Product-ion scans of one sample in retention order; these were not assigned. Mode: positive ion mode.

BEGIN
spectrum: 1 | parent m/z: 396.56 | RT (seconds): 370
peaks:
128.17[27%]
273.38[37%]
301.41[43%]
315.44[38%]
319.43[32%]
333.46[52%]
343.46[32%]
361.49[82%]
361.52[53%]
364.50[34%]
365.50[35%]
378.53[35%]
379.52[100%]
379.56[30%]
396.56[85%]
396.59[60%]
396.63[80%]
END

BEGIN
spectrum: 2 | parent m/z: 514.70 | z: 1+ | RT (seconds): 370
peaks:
401.52[38%]
415.55[27%]
415.59[31%]
419.55[43%]
429.54[29%]
433.58[35%]
443.61[29%]
447.57[42%]
451.61[31%]
461.60[62%]
461.64[69%]
461.68[19%]
465.60[33%]
466.60[28%]
479.59[28%]
479.63[100%]
479.67[70%]
480.63[57%]
480.67[24%]
497.66[48%]
497.70[42%]
498.66[29%]
514.70[20%]
514.73[36%]
514.78[37%]
END

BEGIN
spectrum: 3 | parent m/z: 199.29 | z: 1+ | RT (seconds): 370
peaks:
55.07[14%]
55.11[12%]
74.17[16%]
83.17[14%]
91.14[8%]
93.16[45%]
95.18[7%]
97.16[18%]
109.17[6%]
111.19[28%]
121.18[100%]
123.20[6%]
139.21[60%]
149.21[10%]
167.24[28%]
181.27[9%]
199.38[6%]
END

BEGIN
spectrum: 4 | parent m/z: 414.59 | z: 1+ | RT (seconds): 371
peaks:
273.38[22%]
301.41[21%]
319.40[10%]
319.43[34%]
333.46[42%]
337.46[24%]
347.42[10%]
347.46[37%]
351.49[43%]
361.49[48%]
361.52[22%]
365.45[12%]
365.48[37%]
379.48[23%]
379.51[100%]
379.55[29%]
397.54[70%]
414.59[42%]
414.64[32%]
414.67[20%]
END

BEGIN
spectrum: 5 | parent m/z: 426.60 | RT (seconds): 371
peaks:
285.39[24%]
313.42[28%]
327.45[22%]
331.45[34%]
345.48[40%]
349.47[24%]
363.50[39%]
373.50[41%]
373.53[26%]
377.50[26%]
391.53[100%]
391.56[37%]
392.53[22%]
409.56[86%]
426.60[62%]
426.63[40%]
426.67[13%]
END

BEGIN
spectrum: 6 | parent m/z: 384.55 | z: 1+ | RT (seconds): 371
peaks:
273.38[34%]
277.38[27%]
287.41[30%]
291.37[31%]
291.41[33%]
305.40[28%]
305.44[48%]
319.40[18%]
319.43[35%]
323.43[44%]
323.47[35%]
333.46[55%]
337.43[27%]
351.46[55%]
351.49[100%]
369.48[41%]
369.52[65%]
END

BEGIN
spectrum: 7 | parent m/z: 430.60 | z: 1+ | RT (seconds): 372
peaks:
289.39[25%]
303.42[20%]
317.42[31%]
331.45[23%]
335.44[35%]
349.47[43%]
363.47[41%]
367.50[40%]
377.50[44%]
377.53[28%]
381.50[34%]
395.53[100%]
395.56[43%]
413.55[52%]
430.60[20%]
430.65[27%]
430.68[26%]
END

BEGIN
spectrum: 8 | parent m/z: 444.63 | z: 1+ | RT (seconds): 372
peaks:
303.42[26%]
331.45[33%]
345.48[24%]
349.47[30%]
359.47[22%]
363.50[49%]
377.46[11%]
377.50[32%]
381.53[32%]
391.53[58%]
391.56[20%]
395.53[34%]
409.52[30%]
409.56[100%]
409.59[23%]
410.56[22%]
427.58[55%]
444.65[10%]
444.68[38%]
444.75[15%]
END

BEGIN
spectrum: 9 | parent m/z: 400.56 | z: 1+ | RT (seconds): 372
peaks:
305.40[48%]
319.43[44%]
319.47[29%]
323.43[34%]
333.43[31%]
337.46[62%]
347.46[37%]
347.49[46%]
351.46[34%]
365.48[100%]
365.52[64%]
383.51[69%]
383.55[38%]
400.56[36%]
400.61[35%]
400.64[53%]
END

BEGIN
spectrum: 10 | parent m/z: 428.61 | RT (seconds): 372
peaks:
315.44[28%]
329.46[26%]
333.43[25%]
333.46[30%]
347.46[28%]
347.49[39%]
361.49[30%]
365.49[35%]
365.52[30%]
375.52[58%]
379.48[24%]
393.51[57%]
393.54[100%]
411.54[39%]
411.57[56%]
428.58[27%]
END

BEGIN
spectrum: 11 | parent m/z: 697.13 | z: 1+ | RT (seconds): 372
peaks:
87.13[18%]
89.15[100%]
90.15[3%]
130.22[3%]
131.20[6%]
133.22[81%]
134.22[5%]
175.27[4%]
177.29[25%]
221.36[7%]
259.46[4%]
309.50[3%]
680.09[40%]
681.09[20%]
697.13[31%]
END

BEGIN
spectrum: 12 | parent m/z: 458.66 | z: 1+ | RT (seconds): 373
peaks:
301.41[24%]
319.43[26%]
329.43[22%]
347.46[36%]
365.49[37%]
375.48[25%]
379.51[34%]
383.51[22%]
393.51[46%]
397.54[39%]
407.54[61%]
407.57[44%]
411.54[42%]
425.57[100%]
425.60[43%]
443.59[41%]
END

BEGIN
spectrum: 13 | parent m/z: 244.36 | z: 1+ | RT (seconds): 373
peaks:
81.15[3%]
124.20[23%]
152.22[6%]
156.26[15%]
184.28[67%]
212.30[100%]
END

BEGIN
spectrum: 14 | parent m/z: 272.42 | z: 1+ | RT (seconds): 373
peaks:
109.17[12%]
111.15[100%]
121.22[11%]
123.24[10%]
139.25[13%]
149.24[6%]
167.27[78%]
173.27[6%]
184.23[9%]
191.30[6%]
209.32[17%]
219.32[9%]
237.35[12%]
255.38[39%]
272.42[5%]
272.43[9%]
272.47[13%]
END

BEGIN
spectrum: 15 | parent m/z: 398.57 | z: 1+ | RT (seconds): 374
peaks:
243.31[11%]
257.37[22%]
303.42[35%]
317.45[39%]
331.45[31%]
335.44[28%]
335.48[34%]
345.48[36%]
349.47[28%]
363.47[32%]
363.50[100%]
366.48[29%]
381.50[43%]
381.53[77%]
398.54[41%]
398.57[44%]
398.63[59%]
END

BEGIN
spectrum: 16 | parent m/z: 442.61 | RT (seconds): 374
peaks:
315.43[24%]
329.43[24%]
347.46[45%]
361.49[40%]
361.52[26%]
365.48[23%]
375.48[30%]
379.51[50%]
389.51[48%]
389.54[42%]
393.51[35%]
407.54[100%]
407.57[73%]
425.57[76%]
425.60[34%]
442.61[38%]
END

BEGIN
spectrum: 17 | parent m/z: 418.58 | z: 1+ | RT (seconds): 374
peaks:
201.31[23%]
227.33[24%]
259.35[24%]
263.35[22%]
305.40[45%]
319.40[13%]
319.43[23%]
323.43[47%]
337.46[43%]
351.46[48%]
355.49[42%]
365.48[49%]
369.48[33%]
383.51[100%]
383.55[28%]
401.54[33%]
418.64[91%]
418.67[100%]
END

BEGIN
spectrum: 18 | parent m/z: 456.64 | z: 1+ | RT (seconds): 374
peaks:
315.44[23%]
343.46[29%]
357.49[24%]
361.49[33%]
375.52[44%]
379.52[22%]
389.51[30%]
393.54[38%]
403.54[54%]
403.57[31%]
407.50[11%]
407.54[29%]
421.53[23%]
421.57[100%]
421.60[31%]
439.60[67%]
456.65[58%]
456.68[9%]
END

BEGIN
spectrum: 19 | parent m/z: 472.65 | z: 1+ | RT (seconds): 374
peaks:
331.45[26%]
359.47[41%]
373.50[31%]
377.50[49%]
391.53[49%]
401.56[27%]
405.52[47%]
409.56[37%]
419.55[62%]
419.59[59%]
423.55[41%]
437.58[100%]
437.61[81%]
438.58[32%]
455.61[54%]
455.64[34%]
472.68[22%]
472.71[16%]
END

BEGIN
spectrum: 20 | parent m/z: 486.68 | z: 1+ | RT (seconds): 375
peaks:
373.50[30%]
377.50[23%]
391.53[31%]
401.52[29%]
405.52[22%]
405.56[43%]
419.51[19%]
419.55[47%]
433.58[63%]
433.62[37%]
437.58[29%]
451.57[35%]
451.61[100%]
451.64[47%]
452.61[39%]
469.64[57%]
469.67[21%]
470.64[22%]
486.68[25%]
486.71[23%]
486.73[12%]
END

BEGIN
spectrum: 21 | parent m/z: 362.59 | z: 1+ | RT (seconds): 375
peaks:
189.28[3%]
239.33[3%]
253.36[3%]
267.35[3%]
281.38[3%]
295.37[3%]
299.41[4%]
309.44[4%]
327.43[5%]
327.47[4%]
331.46[6%]
344.53[3%]
362.48[3%]
362.52[10%]
362.56[16%]
362.59[100%]
END

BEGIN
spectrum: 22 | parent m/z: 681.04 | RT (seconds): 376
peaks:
87.13[8%]
89.15[14%]
103.14[100%]
103.18[7%]
108.93[5%]
116.09[4%]
119.71[4%]
129.22[5%]
133.22[8%]
139.18[4%]
147.21[14%]
155.95[4%]
173.54[18%]
173.55[38%]
175.27[6%]
177.40[4%]
197.26[5%]
205.29[5%]
235.35[9%]
263.60[5%]
400.60[5%]
483.49[5%]
627.87[6%]
645.84[4%]
664.00[8%]
680.97[19%]
681.05[27%]
END

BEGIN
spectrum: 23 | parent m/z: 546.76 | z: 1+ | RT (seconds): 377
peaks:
73.10[7%]
87.13[9%]
89.15[48%]
117.17[100%]
133.22[39%]
146.85[6%]
161.24[13%]
177.29[13%]
305.44[9%]
435.56[12%]
453.59[13%]
453.62[9%]
463.58[11%]
463.62[17%]
477.65[16%]
481.61[18%]
481.65[14%]
494.67[9%]
495.64[18%]
495.68[17%]
495.71[6%]
512.66[6%]
513.67[22%]
513.70[14%]
516.71[12%]
530.74[16%]
531.73[8%]
531.83[29%]
END

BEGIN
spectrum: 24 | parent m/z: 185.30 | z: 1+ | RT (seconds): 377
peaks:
55.07[6%]
55.11[6%]
67.12[5%]
71.12[4%]
79.13[24%]
81.15[20%]
91.14[12%]
93.16[26%]
97.20[5%]
105.17[15%]
107.19[53%]
109.17[17%]
121.22[27%]
125.22[27%]
131.22[23%]
149.24[100%]
167.27[46%]
END

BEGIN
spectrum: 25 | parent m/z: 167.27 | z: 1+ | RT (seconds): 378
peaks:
55.07[10%]
55.11[8%]
61.09[4%]
67.12[6%]
71.12[5%]
79.13[48%]
81.15[30%]
91.14[18%]
93.16[37%]
97.20[4%]
105.17[22%]
107.19[79%]
109.17[38%]
121.22[29%]
125.22[17%]
131.22[33%]
149.24[100%]
167.27[39%]
END

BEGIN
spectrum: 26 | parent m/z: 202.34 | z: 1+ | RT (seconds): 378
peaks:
79.13[11%]
81.15[7%]
91.14[5%]
93.16[12%]
105.17[8%]
107.19[34%]
109.17[8%]
121.22[18%]
125.22[17%]
131.22[15%]
149.24[87%]
167.27[100%]
185.30[26%]
END

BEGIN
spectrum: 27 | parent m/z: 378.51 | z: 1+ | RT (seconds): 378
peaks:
158.22[52%]
159.22[4%]
173.54[2%]
205.25[5%]
220.29[9%]
250.33[2%]
330.40[6%]
331.41[2%]
345.44[2%]
346.45[6%]
347.50[3%]
348.43[6%]
360.48[7%]
361.49[4%]
361.53[2%]
363.47[2%]
378.51[100%]
378.57[7%]
378.60[12%]
378.64[6%]
END

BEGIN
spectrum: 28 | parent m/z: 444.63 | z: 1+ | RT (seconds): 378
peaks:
331.45[30%]
345.48[21%]
349.47[28%]
359.47[19%]
363.50[40%]
373.50[19%]
377.50[40%]
381.53[31%]
391.53[54%]
391.56[22%]
395.49[10%]
395.52[32%]
409.52[26%]
409.55[100%]
409.59[23%]
427.58[48%]
444.62[27%]
444.68[22%]
444.71[8%]
END

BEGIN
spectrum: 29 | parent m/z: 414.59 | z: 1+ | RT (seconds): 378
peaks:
289.36[13%]
289.39[31%]
303.42[36%]
321.42[40%]
321.45[36%]
335.44[38%]
335.48[44%]
349.44[32%]
349.47[40%]
353.47[48%]
363.50[63%]
367.47[36%]
367.50[29%]
381.50[80%]
381.53[100%]
399.52[44%]
399.56[42%]
END

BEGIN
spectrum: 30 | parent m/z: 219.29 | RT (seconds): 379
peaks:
55.11[8%]
63.09[8%]
83.17[8%]
109.17[9%]
120.16[4%]
131.22[11%]
137.20[23%]
145.24[8%]
146.84[3%]
146.85[4%]
146.86[4%]
152.94[3%]
159.24[13%]
162.22[20%]
173.27[10%]
201.25[4%]
213.92[3%]
219.29[100%]
219.32[22%]
219.33[37%]
219.36[10%]
219.39[12%]
219.40[11%]
219.41[16%]
END

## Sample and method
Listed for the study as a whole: Synechococcus, environmental samples
Instrument: Orbitrap ID-X
Extract: PPL solid-phase extraction
Material: marine dissolved organic matter
Method: Orbitrap ID-X, positive mode, MS2
Study: DOM Interlab-LCMS 2021 - lab13
Tags: DOM, Interlab study
